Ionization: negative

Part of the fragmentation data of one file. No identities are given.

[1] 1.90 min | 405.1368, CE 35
S over 50% at m/z 183.041.
M 15 to 50% at m/z 161.057,165.029,221.084,387.124.
W up to 15% at m/z 123.015,184.045,191.035,243.038,260.087,300.065,343.130,345.110,388.155.

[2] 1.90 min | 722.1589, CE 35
S over 50% at m/z 260.023.
M 15 to 50% at m/z 624.186.
W up to 15% at m/z 261.026,282.005,395.938,493.905,622.174,623.177,623.654,623.813,623.907,624.658,625.188,642.956.

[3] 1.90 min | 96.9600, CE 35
S over 50% at m/z 78.958.

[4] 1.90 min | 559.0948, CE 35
S over 50% at m/z 479.043.
M 15 to 50% at m/z 260.023,461.126,461.993,480.047.
W up to 15% at m/z 194.927,220.064,297.979,330.841,377.927,423.936,440.091,479.893,542.029.

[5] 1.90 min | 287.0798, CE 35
S over 50% at m/z 111.030.
W up to 15% at m/z 112.034,243.085,270.018.

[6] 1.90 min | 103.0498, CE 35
S over 50% at m/z 57.040.
M 15 to 50% at m/z 73.036.
W up to 15% at m/z 59.019,85.037.

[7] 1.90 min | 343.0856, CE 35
S over 50% at m/z 167.036.
W up to 15% at m/z 168.040,299.025,300.034,325.006.

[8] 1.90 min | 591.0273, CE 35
S over 50% at m/z 493.058,512.018.
M 15 to 50% at m/z 471.018,492.783,492.923,493.903.
W up to 15% at m/z 232.028,351.977,400.741,410.901,493.000,493.820,494.061,572.959.

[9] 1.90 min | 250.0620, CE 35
S over 50% at m/z 178.033.
M 15 to 50% at m/z 128.046.
W up to 15% at m/z 116.027,121.007,179.038.

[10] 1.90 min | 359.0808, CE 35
S over 50% at m/z 315.086.
W up to 15% at m/z 181.052,211.065,223.067,228.082,241.079,253.080,271.092,272.077,297.074,300.066,306.032,316.070,316.090.

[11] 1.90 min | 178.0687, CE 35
S over 50% at m/z 133.969.

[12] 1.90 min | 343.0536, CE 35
S over 50% at m/z 167.020.
W up to 15% at m/z 168.024,300.005,324.976.
